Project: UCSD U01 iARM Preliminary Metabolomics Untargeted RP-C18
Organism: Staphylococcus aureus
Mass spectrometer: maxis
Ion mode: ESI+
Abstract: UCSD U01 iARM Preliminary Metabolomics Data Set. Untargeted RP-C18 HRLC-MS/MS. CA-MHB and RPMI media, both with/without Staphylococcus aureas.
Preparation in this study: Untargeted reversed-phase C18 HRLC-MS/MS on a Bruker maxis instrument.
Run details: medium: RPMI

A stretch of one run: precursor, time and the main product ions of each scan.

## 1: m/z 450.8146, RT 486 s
>25%: 133.0855; 177.1126; 89.0601
5-25%: 289.1591; 283.1745; 439.2435; 217.0978; 437.2344; 375.1944; 331.1744; 144.0784; 307.1659; 333.1862; 259.1145; 419.2176; 80.0562; 422.9396; 110.1051; 146.0907; 90.0621; 102.0738; 147.8307; 114.1061; 178.1148; 188.0985; 166.0859

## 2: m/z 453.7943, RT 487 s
>25%: 453.7964; 133.0862; 177.1110; 89.0598
5-25%: 174.1461; 175.0973; 227.1143; 200.1229; 99.9761; 156.1429; 187.1183; 294.1441; 303.1377; 287.1435; 144.0796; 81.0625; 451.4332; 126.0886; 415.2885; 325.3064; 183.0966; 333.2241

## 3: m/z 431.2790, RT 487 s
>25%: 431.2767
5-25%: 429.3179; 133.0852; 246.9455; 102.0709; 109.1020; 166.0936; 205.9094; 429.2813; 91.0287; 393.2084; 395.2127; 131.0882; 385.1883; 89.0599; 171.0594; 158.9900; 189.0103; 292.2957; 126.9696; 236.2047; 272.9386; 284.9536; 321.1213; 217.1789; 361.7066

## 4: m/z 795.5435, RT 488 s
>25%: 795.5444
<5%: 133.0864; 793.4882; 177.1122; 593.3625; 791.5740; 134.0905; 592.3613; 89.0599; 793.5882; 792.5955; 87.0485; 613.3400; 591.3539; 374.8987; 710.1733; 793.7302

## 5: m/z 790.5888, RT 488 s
>25%: 133.0863; 177.1128; 591.3562; 89.0621
5-25%: 790.5861; 592.3613; 221.1377; 134.0885; 195.0025; 309.1888; 547.3329; 265.1612; 117.0920; 131.0710; 178.1165; 175.0974; 327.1978; 593.3672; 353.2151
<5%: 87.0472; 773.5604; 266.1663; 371.2281; 503.3063; 787.5341; 119.0863; 242.2866; 219.1250

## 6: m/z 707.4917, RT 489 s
>25%: 707.4910
<5%: 89.0615; 177.1149; 133.0854; 134.0870; 505.3160

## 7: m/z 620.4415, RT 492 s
>25%: 540.0062; 620.4387; 477.9868; 558.0165; 393.9700
5-25%: 475.9937; 455.9858; 415.9756; 331.9517; 413.9767; 291.9376; 289.9432; 457.9841; 541.0059; 206.9669; 411.9816; 353.9560; 311.9473; 351.9575; 395.9648; 270.9814; 292.9216; 287.9442; 204.9737; 373.9644; 248.9793; 476.9963; 269.9362

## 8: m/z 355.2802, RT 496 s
>25%: 355.2802
5-25%: 93.0732; 242.1535; 266.2475; 139.1308; 230.1392; 353.2611; 171.1270; 234.0982; 277.2016; 243.1630; 150.1333; 117.0724; 308.2609; 166.8785; 148.0918; 169.8784; 310.3429; 219.1815; 353.1042; 150.0980; 184.0932; 353.3544; 239.0915; 97.0580; 175.0079; 190.1736; 259.1271

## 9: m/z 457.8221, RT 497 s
>25%: 437.2324; 221.1342; 89.0614; 164.9274; 102.0711; 177.1111; 133.0865; 333.1816; 155.1013; 393.2077; 240.1192; 125.1373; 146.0571; 155.0667; 158.9628; 188.1053; 88.0399; 144.0675; 325.3077; 411.2715; 134.0906; 287.1525; 265.0552; 191.1810; 203.0441; 303.2796; 305.1520; 399.2938

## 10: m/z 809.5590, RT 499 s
>25%: 809.5582
<5%: 177.1105; 198.9763; 133.0839; 135.0965; 611.3265; 593.3751; 592.3601; 87.0485; 240.1747; 572.3820; 460.2273; 134.0942; 163.1172; 221.1339; 571.0653; 777.4773; 89.0613; 174.1228; 806.5945; 175.0973; 195.0041; 775.5329; 97.0658; 162.0476; 370.1639; 639.0874; 748.3116

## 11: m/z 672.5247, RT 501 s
>25%: 133.0860; 177.1117; 459.2787
5-25%: 89.0606; 460.2814; 672.5264; 221.1375; 131.0704; 178.1120; 371.2234; 175.0965; 309.1938; 456.1750; 239.1477; 541.1712; 328.2097; 134.0933; 265.1620; 415.2479; 461.2871
<5%: 133.1171; 142.1696; 597.2370; 90.0650; 107.0724; 573.8809; 598.2490; 147.8356

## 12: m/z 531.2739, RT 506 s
>25%: 119.0863
5-25%: 133.0655; 263.1253; 135.0825; 120.0891; 129.0556; 143.0957; 243.1042; 104.0762; 113.0575; 123.1174; 529.3622; 264.1384
<5%: 114.0616; 164.0759; 134.0673; 86.0352; 117.0726; 131.1171; 134.0868; 177.1234; 228.1177; 335.2339; 121.0895; 217.1467; 262.0442; 107.0914; 466.9559

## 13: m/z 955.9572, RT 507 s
>25%: 637.3035; 581.2410; 638.3079; 582.2438
5-25%: 639.3102; 525.1787; 393.0872; 583.2454
<5%: 337.0243; 469.1196

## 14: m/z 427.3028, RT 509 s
>25%: 427.3028
5-25%: 147.1130; 341.0902
<5%: 148.1306; 419.8180; 205.1002; 337.0814; 234.0253; 321.0715; 172.9993; 344.1443; 135.0785; 105.0682; 259.0792; 100.9565; 229.1156; 264.0916; 332.0966; 342.1631; 90.9756; 194.0116; 384.9693; 98.9749; 190.1736; 238.1365; 118.0641; 210.1472; 241.0567

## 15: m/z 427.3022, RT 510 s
>25%: 427.3018
5-25%: 320.0573; 366.1249; 380.3866; 301.9829; 149.0298; 157.0111; 185.0791; 147.1162; 232.1407; 373.2303; 149.1850; 154.1580; 141.9802; 144.9803; 283.2115; 353.2502; 411.3161; 246.0172; 285.1216; 222.1346; 425.3431; 192.1333; 323.1302; 324.3279; 142.0489; 287.1291; 317.9553

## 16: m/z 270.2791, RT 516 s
>25%: 270.2776
5-25%: 230.1402; 84.9490; 110.0699; 230.1825; 105.0735; 194.0978; 212.9986; 134.0986; 144.9783; 148.0861; 166.0786; 178.9912; 169.9539; 172.0883; 187.1894; 174.0681; 184.2096; 149.0711; 268.2727; 54.9052; 160.0952; 167.1100; 198.0812; 268.1132; 190.1109; 226.0481; 116.1090

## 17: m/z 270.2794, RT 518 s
>25%: 270.2784
5-25%: 95.0941; 149.0853; 227.1044; 133.0945; 165.0937; 229.1251; 230.1644; 111.9292; 231.1426; 184.9974; 107.0871; 119.9858; 189.1145; 116.9846; 47.0673; 172.0883; 174.0969; 179.1136; 225.1285; 230.1373; 168.0880; 160.9767; 148.0849; 226.0690
<5%: 200.2049; 140.1412; 183.0862

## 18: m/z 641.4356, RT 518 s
>25%: 641.4343
5-25%: 117.0927; 175.1356; 233.1778; 331.2087
<5%: 234.1778; 447.2990; 255.1526; 621.4290; 488.3399; 505.3437; 429.2803; 82.9456; 389.2502; 603.4121; 84.0536; 582.2568; 283.2822; 313.1974; 219.1738; 311.2880; 578.3772; 546.3333; 318.2288; 459.3033; 158.1293; 242.2933; 584.3639

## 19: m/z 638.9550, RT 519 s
>25%: 117.0926; 581.2715; 353.1875; 637.3394; 115.0767; 233.1772; 581.2413; 313.1946; 582.2455; 175.1324; 525.1816; 389.2588
5-25%: 80.9517; 337.0211; 503.3235; 352.9033; 186.1221; 329.2003; 87.8648; 161.1256; 543.9337; 260.1014; 297.1304; 157.1222; 459.3672; 622.4325; 177.1476; 371.2380

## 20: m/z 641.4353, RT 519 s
>25%: 641.4354
5-25%: 117.0929; 354.1907; 313.1993
<5%: 389.2518; 593.5951; 310.3130; 622.4114; 255.1584; 447.2956; 175.1336; 95.0631; 311.3126; 87.0487; 353.1855; 331.2000; 100.0519; 564.3862; 145.1052; 328.3439; 234.1756; 284.8157; 165.0328; 99.0850; 583.2532; 164.9073; 184.9469; 523.2771

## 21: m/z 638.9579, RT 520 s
>25%: 353.1881; 165.0338; 525.2181; 637.3446; 581.2462; 297.1179; 582.2677; 241.0594; 393.0890; 525.1711; 395.0950; 233.1760; 337.0288; 115.0760; 583.3030; 255.1623
5-25%: 117.0920; 505.3308; 291.2166; 447.2888; 149.1318; 526.1891; 619.4081; 146.1055; 582.4241; 184.8972; 246.1426; 389.2553

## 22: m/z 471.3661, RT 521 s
>25%: 471.3637; 188.0708; 363.1749; 422.4337
5-25%: 142.1131; 156.9964; 453.3539; 468.4572; 286.1939; 251.0576; 300.2242; 195.1350; 469.4646; 154.0809; 302.8131; 309.2816; 109.0731; 281.0516; 157.1010; 159.0931; 171.0104; 382.3029; 469.3009; 186.9447; 288.1106; 413.1236; 170.0571; 272.9721

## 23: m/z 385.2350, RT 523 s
>25%: 385.2354; 383.2784
5-25%: 287.1243; 107.0894; 165.1145; 239.0217; 255.2007; 383.3222; 121.1035; 236.1415; 288.1322; 137.0965; 97.1054; 175.0296; 189.1313; 198.1796; 258.1052; 338.3983; 161.1208; 125.0933; 144.9810; 191.0773; 341.3082; 277.2160; 303.3016; 306.1332; 207.2017; 329.2312

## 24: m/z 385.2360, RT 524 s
>25%: 385.2357
5-25%: 287.1267; 383.2805; 154.0565; 224.2083; 288.1821; 155.0698; 118.0883; 93.0726; 109.1043; 94.0736; 149.0180; 217.1066; 115.0578; 118.1034; 137.0523; 338.3509; 125.1000; 295.1943; 304.0014; 383.2155; 179.1405; 321.3151; 81.0700; 307.1637; 184.8924; 202.1342; 242.1174

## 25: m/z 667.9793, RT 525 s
>25%: 117.0918; 175.1333; 622.0315; 255.1543; 233.1755; 447.3022; 389.2526; 487.3219; 661.4534
5-25%: 157.1024; 313.2025; 331.2068; 621.4200; 99.0843; 385.2400; 165.0302; 297.2884; 186.1275; 371.2870; 554.8474; 244.1726; 233.2149; 311.2957; 349.2548; 314.1925; 132.0990

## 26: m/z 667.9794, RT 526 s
>25%: 117.0916; 622.0297; 233.1758; 175.1349; 389.2569; 291.2216; 313.2026; 564.3825; 661.4570; 429.2806
5-25%: 603.4106; 385.2375; 505.3358; 331.2181; 234.1509; 193.1450; 241.1317; 371.2351; 563.3836; 99.0782; 115.0802; 530.9526; 87.0452; 364.1964

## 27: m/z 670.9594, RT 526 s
>25%: 670.9590
5-25%: 669.4449; 117.0904
<5%: 175.1341; 255.1572; 292.2221; 389.2444; 447.2959; 564.3702; 313.1995; 429.2835; 598.5497; 133.0879; 95.0866; 307.1358; 99.0821; 100.0859; 98.1031; 505.3265; 506.3383; 186.1209; 505.4362; 189.1122; 444.1366; 488.3409; 563.3763; 603.4087; 119.0854

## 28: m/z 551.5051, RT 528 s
>25%: 551.4968; 95.0872; 107.0497
5-25%: 85.0701; 184.8902; 137.1368; 156.1433; 85.1086; 177.0736; 132.1011; 81.0721; 111.0733; 194.1145; 97.1033; 298.3500; 107.0913; 140.1178; 226.2146; 240.0952; 83.1014; 110.1095; 165.0887; 203.0531; 109.1004; 270.2300; 202.8605; 359.1978; 163.1151

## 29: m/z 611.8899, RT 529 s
>25%: 611.8900
5-25%: 588.3881; 588.8837; 609.3409; 87.0464; 261.1671; 559.3665; 417.2398; 282.2826; 99.0978; 310.3100; 533.3400; 589.3847; 475.2940; 589.5464; 107.9694; 590.4059; 155.0720; 88.0513
<5%: 256.2717; 349.2346; 609.5218; 565.2574; 473.2848; 305.0173

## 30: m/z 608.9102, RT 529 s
>25%: 87.0450; 588.8818; 417.2410; 533.3268; 588.3867; 203.1310; 310.3076; 282.2801; 475.2894; 89.0558; 287.1866; 341.1973; 117.0940; 535.3301; 607.3884
5-25%: 284.2632; 472.7997; 573.3653; 261.1764; 139.0677; 200.0669; 279.2812; 401.2431; 285.8239; 309.3408

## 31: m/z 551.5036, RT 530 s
>25%: 551.5040; 123.1160; 298.3434; 95.0858
5-25%: 282.0487; 99.0858; 299.1674; 124.0856; 125.1352; 322.9983; 164.1575; 522.5244; 282.2691; 123.0448; 188.1043; 255.2413; 268.2751; 207.2068; 94.0714; 549.3015; 490.0279; 151.1503; 184.8981; 409.0015; 109.1012; 511.3290; 375.2726; 138.1386

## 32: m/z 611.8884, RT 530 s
>25%: 611.8884; 609.3339; 310.3087
5-25%: 282.2783; 281.2923; 559.3622; 589.3921; 87.0442; 610.3362; 311.3112; 565.5653; 475.2877; 186.8875; 442.3300; 357.0706; 299.0643; 457.2860; 89.0614; 142.0846; 262.1765; 189.0707; 261.1603; 103.0345; 184.8846; 360.1964; 139.1076; 342.0422; 163.1454

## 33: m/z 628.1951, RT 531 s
>25%: 355.0701; 285.0093; 223.0644; 299.0640; 356.0703; 359.0284; 225.0432
5-25%: 371.1005; 224.0647; 357.0674; 286.0108; 167.0551; 287.0037; 281.0508; 341.0167; 300.0627; 429.0888; 226.0437; 445.1227; 360.0253; 373.0839; 149.0465; 361.0220; 266.9956; 282.0506; 297.0804; 372.1056; 268.9792

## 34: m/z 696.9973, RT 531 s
>25%: 175.1329; 233.1747; 117.0910; 255.1534; 693.4538; 219.1747; 314.1987; 186.1230; 234.1738; 505.3353; 176.1370; 694.4517; 389.2473; 487.3196; 118.0923; 291.2180; 371.2388; 545.3657
5-25%: 175.1593; 430.2791; 437.2913; 684.9471; 215.1504; 325.3047; 99.0801; 273.1887; 244.1626; 287.2405

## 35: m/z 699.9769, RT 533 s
>25%: 699.9780
5-25%: 311.2939; 175.1297; 117.0917; 698.4642
<5%: 313.1974; 186.1249; 157.1000; 233.1742; 448.2957; 89.0651; 157.1233; 429.2789; 447.2941; 255.1539; 101.0645; 331.2111; 203.1662; 389.2508; 692.4958; 279.2346; 621.4241; 80.9517; 538.3562; 691.5806; 545.3715

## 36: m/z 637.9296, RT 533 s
>25%: 87.0466; 617.4045; 145.0841
5-25%: 417.2460; 618.4097; 399.2367; 588.3856; 203.1300; 313.1962; 617.8978; 261.1677; 476.2937; 291.2095; 591.3705; 255.1523; 175.1317; 117.0950; 533.3366; 635.1597; 635.3906; 371.7419; 617.3301; 256.1568; 341.1948; 475.2917; 582.2365; 617.9305; 228.1900

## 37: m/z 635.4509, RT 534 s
>25%: 87.0470; 175.1327; 203.1307; 533.3311; 357.2520; 200.1231
5-25%: 337.0201; 117.0907; 95.0475; 146.9847; 345.1467; 151.1143; 221.0557; 632.5234; 341.1955; 133.0370; 430.2774; 284.8198; 236.1378; 355.3645; 100.0956; 197.1084; 311.2932; 399.2426; 144.0963; 576.2082; 96.0853; 214.0878

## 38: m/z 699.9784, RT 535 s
>25%: 699.9768; 698.4651
5-25%: 175.1339; 233.1733; 97.0640; 545.3853; 156.1033; 679.4509; 285.8271; 81.9474; 331.2316; 99.0779; 621.4275; 622.4363; 669.9264; 225.0478; 582.4379; 619.4063; 161.0977; 311.2982; 618.4320; 640.3553; 157.1183; 226.2333; 237.1530; 380.8152; 430.1661; 117.0923

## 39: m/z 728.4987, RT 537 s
>25%: 728.4996
5-25%: 117.0898; 99.0859; 553.5041; 233.1759; 371.2440; 175.1318; 389.2511; 195.0072; 313.2000; 661.4384; 90.9796
<5%: 110.9601; 87.0445; 471.8279; 186.1287; 244.1658; 342.8039; 612.9769; 726.5742; 215.1409; 487.3413; 201.1059; 291.2097; 468.7197; 89.0633; 157.1185; 163.1023

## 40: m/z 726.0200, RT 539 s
>25%: 117.0914; 551.5021; 175.1347; 552.5060; 233.1765; 389.2466; 186.1306; 132.1033; 371.2424
5-25%: 447.3019; 679.4559; 603.4055; 273.1922; 176.1393; 445.2833; 487.3240; 545.3713; 234.1739; 505.3287; 291.2213; 488.3276; 255.1581; 429.2798; 719.5718; 215.2385; 503.3147; 553.5062; 193.2015

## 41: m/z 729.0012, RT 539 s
>25%: 728.9993
5-25%: 727.4943; 175.1312; 117.0918; 233.1744
<5%: 244.1637; 186.1243; 255.1534; 331.2072; 686.4518; 561.3508; 685.4352; 429.2796; 175.1556; 621.4143; 389.2518; 313.2083; 552.5192; 197.1172; 148.9328; 503.3211; 669.9221

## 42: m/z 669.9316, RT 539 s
>25%: 669.9315
5-25%: 646.4248; 87.0458; 203.1284; 622.0202; 646.9285; 457.2763; 204.1309
<5%: 117.0907; 341.1952; 647.4325; 417.2497; 342.1970; 319.2176; 533.3369; 623.0362; 261.1654; 145.0828; 399.2448; 647.9291; 255.1546; 359.2059; 400.0100; 475.2899; 274.1459; 649.4191; 166.1145; 157.0911

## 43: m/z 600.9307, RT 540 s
>25%: 295.1907; 157.1241; 177.1159; 350.2309; 598.4090; 206.1496; 174.1389; 598.9010; 181.8725; 197.1256; 222.8585; 363.1002; 543.2896; 161.0827; 202.0572; 216.1465; 99.0800; 133.0670; 597.4212; 518.0765; 329.2271; 371.2325; 459.2395; 182.1487; 107.0501; 115.0758; 150.0655; 257.1348

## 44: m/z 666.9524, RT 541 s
>25%: 646.4257; 622.0308; 87.0465; 475.2853; 359.2045; 399.2373; 145.0873; 617.4073; 640.9145; 261.1683; 591.3729; 663.4475; 127.9057; 640.4113; 88.0518; 201.1483
5-25%: 602.0896; 647.9380; 371.2353; 664.4495; 515.3229; 661.4418; 476.2922; 443.3067; 285.7905; 583.3649; 159.1408; 117.0897

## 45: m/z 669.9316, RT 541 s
>25%: 669.9308
5-25%: 622.0266; 87.0442; 646.9270; 591.3696; 646.4311; 203.1341; 592.3696; 617.4028; 647.4286; 89.0502; 417.2476; 640.9367; 618.9031; 533.3362; 342.2021; 648.4250; 117.0922; 100.0837; 132.1056; 283.2521; 176.0656; 346.9683; 552.5168; 200.1205; 588.3594; 86.8875; 346.1283

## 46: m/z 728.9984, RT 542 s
>25%: 728.9987; 727.4836
5-25%: 117.0906; 389.2541; 185.1552; 88.0513; 726.9935; 233.1729; 726.3560; 151.0998; 186.1317; 133.0876; 447.7250; 110.0887; 86.8819; 475.2984; 564.3723; 407.8849; 364.1388; 605.5823; 157.1185; 260.7142; 116.0769; 128.9781; 142.1416; 256.1602; 372.2484; 312.1761

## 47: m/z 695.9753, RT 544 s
>25%: 87.0454; 203.1270; 675.4528; 145.0880; 261.1663; 355.0681; 233.1791
5-25%: 429.0841; 359.0334; 533.3362; 515.3196; 229.1468; 675.9391; 175.1333; 676.4451; 285.0032; 262.1719; 299.0623; 117.0895; 319.2141; 648.4167; 693.4565; 106.0204; 371.1005; 219.1149; 417.2434; 681.0787; 399.2387

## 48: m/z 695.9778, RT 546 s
>25%: 87.0459; 675.4493; 203.1278; 475.2920; 675.9522; 417.2481; 591.3754; 175.1375
5-25%: 359.2047; 573.3674; 200.1277; 261.1712; 693.1185; 299.0636; 689.4508; 117.0927; 262.1759; 204.1333; 650.4147; 285.0096; 646.4710; 233.1740; 399.2379; 676.4513; 418.2484; 457.2783; 341.1973; 355.0715

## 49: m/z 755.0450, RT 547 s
>25%: 117.0923; 175.1324; 233.1771; 291.2179; 186.1257; 389.2574; 313.1993
5-25%: 118.0952; 622.4453; 255.1595; 603.4339; 487.3246; 429.2907; 505.3351; 545.3671; 234.1756; 679.4655; 729.0991; 482.3645; 115.0764; 355.0578; 447.2946; 415.0487; 99.0822; 108.0836; 679.5562; 563.3799; 215.1476

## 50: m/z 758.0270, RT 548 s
>25%: 758.0252
5-25%: 756.5154; 117.0926; 175.1328; 313.2019; 255.1579; 679.4750; 186.1233; 299.0621; 505.3361
<5%: 429.2834; 737.5044; 447.2891; 233.1754; 331.2129; 291.2150; 488.3187; 698.4557; 563.3758; 162.0564; 619.4576; 546.3779; 269.8296; 506.3378; 244.1656; 408.2727; 215.1496; 235.1689

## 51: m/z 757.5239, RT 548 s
>25%: 757.5231
5-25%: 117.0917; 175.1336; 233.1771; 447.2943; 215.1435; 331.2120; 313.1998
<5%: 389.2503; 505.3359; 371.2418; 621.4152; 355.0720; 503.3220; 735.4893; 300.0624; 738.5071; 754.6501; 281.0565; 729.7866; 563.3738; 488.3322; 561.3634; 669.9258; 176.1432; 186.1237; 291.2217; 344.7853
